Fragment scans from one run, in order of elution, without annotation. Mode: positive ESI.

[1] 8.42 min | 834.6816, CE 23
strong (>30%): 834.6797
medium (5-30%): 184.0733 652.6008 776.5929
weak (<5%): 120.9660 164.0082 185.0774 202.0656 239.0955 299.0620 355.0704 356.0707 357.0673 359.0274 693.5795 747.4907 748.4924 775.5196 791.5530

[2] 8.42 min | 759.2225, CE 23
strong (>30%): 184.0733
medium (5-30%): 185.0775 281.0506 299.0620 300.0616 355.0707 356.0703 359.0294 415.0371 416.0380 429.0877 430.0892 503.1080 504.1078 617.5881 618.5914
weak (<5%): 149.0449 167.0558 221.0849 239.0949 282.0505 341.0196 360.0293

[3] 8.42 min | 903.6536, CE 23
strong (>30%): 776.5922 835.6659
medium (5-30%): 652.6002 836.6807
weak (<5%): 776.6811 777.5955 903.6447

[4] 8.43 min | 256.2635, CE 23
strong (>30%): 256.2633

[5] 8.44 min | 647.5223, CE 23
strong (>30%): 647.5213

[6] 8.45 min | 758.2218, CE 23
strong (>30%): 184.0733 299.0618 429.0890 503.1074
medium (5-30%): 149.0451 167.0555 221.0842 225.0433 239.0958 281.0512 341.0195 355.0704 359.0288 380.3246 415.0368 617.5870
weak (<5%): 85.1014 86.0966 102.1091 102.1279 285.0097 295.1045 313.1138 378.2798 379.2817 379.3211 381.3279 388.7822 394.3404 475.0038 658.0909

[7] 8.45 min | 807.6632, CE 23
strong (>30%): 184.0732
medium (5-30%): 807.6628

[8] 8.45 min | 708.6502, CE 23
strong (>30%): 102.1278 142.9254 184.0732 338.6984 362.3987 605.0977 645.5453

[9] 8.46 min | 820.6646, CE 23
strong (>30%): 820.6641
medium (5-30%): 184.0733
weak (<5%): 185.0770 733.4747 761.5426

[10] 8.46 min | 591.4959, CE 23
strong (>30%): 591.5004
weak (<5%): 335.2563

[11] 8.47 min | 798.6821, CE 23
strong (>30%): 184.0732
medium (5-30%): 207.9982 264.2686 600.6054 618.6179 780.6732
weak (<5%): 657.5809

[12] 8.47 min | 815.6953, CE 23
strong (>30%): 184.0731
medium (5-30%): 185.0769

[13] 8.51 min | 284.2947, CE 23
strong (>30%): 284.2946

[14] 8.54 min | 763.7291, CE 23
strong (>30%): 184.0734
medium (5-30%): 102.1277 185.0769 380.3523 578.5216 640.5990
weak (<5%): 216.0181 232.0989 239.9449 281.0510 299.0612 299.9099 301.0596 302.0602 403.7961 432.0843 460.6881 493.1030 506.1090 607.3842 622.5815 640.6654 663.4581

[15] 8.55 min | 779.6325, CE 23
strong (>30%): 184.0731 779.6267
medium (5-30%): 655.6193

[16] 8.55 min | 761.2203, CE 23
strong (>30%): 184.0732
medium (5-30%): 299.0616
weak (<5%): 185.0766 281.0510 283.0484 300.0624 301.0584 356.0698 361.0263 418.0346 430.0877 431.0857 432.0868 504.1067 505.1044 506.1063

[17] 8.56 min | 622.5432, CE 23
strong (>30%): 622.5424

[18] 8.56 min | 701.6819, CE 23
strong (>30%): 102.1277 617.5105
medium (5-30%): 101.0738 198.9622 204.1608 300.0343 346.1516 368.7725 496.7422 633.9063

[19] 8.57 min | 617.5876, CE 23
strong (>30%): 330.3053 332.3213 582.5506

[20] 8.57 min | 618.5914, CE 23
strong (>30%): 583.5511

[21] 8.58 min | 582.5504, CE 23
strong (>30%): 582.5498
weak (<5%): 69.0699 71.0854 81.0698 83.0853 85.1013 95.0853 97.1011 109.1011 121.1010 123.1165 137.1324 233.2262 251.2373 253.2531 332.3206

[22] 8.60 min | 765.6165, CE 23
strong (>30%): 184.0733
medium (5-30%): 102.1277 765.6197

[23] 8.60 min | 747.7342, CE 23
strong (>30%): 184.0732
medium (5-30%): 185.0770
weak (<5%): 563.5065 614.3445

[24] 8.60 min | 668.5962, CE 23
strong (>30%): 668.5944
weak (<5%): 644.5883

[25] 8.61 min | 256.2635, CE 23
strong (>30%): 256.2632

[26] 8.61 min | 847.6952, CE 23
strong (>30%): 184.0734 847.6964
weak (<5%): 662.6154 788.5726

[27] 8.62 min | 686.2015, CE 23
strong (>30%): 429.0883 430.0894 431.0868
medium (5-30%): 81.1049 167.0544 221.0841 225.0442 239.0951 295.1035 299.0615 341.0163 343.0153 355.0707 356.0708 357.0687 359.0284 360.0297 361.0255 686.1985
weak (<5%): 246.2941 262.2526 269.1078 412.8458

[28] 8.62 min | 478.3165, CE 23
strong (>30%): 53.5723 59.7695 65.8095 72.5971 90.6194 108.1758 138.2567 175.4923 193.7094 197.9253 274.3875 455.4630

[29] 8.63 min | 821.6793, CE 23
strong (>30%): 184.0733
medium (5-30%): 185.0770 763.5640 764.5923
weak (<5%): 86.0965 164.0084 322.6910 640.6004 757.8035

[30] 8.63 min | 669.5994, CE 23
strong (>30%): 669.5983
weak (<5%): 160.0463 222.2708 572.9877

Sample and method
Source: Homo sapiens
Instrument: Thermo Orbitrap Exploris 240
Material: cultured fibroblast cells
Time: 72 hours post infection
Strain: HFF-hTERT fibroblasts
Treatment: mock infection
This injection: infection status: Uninfected
Project: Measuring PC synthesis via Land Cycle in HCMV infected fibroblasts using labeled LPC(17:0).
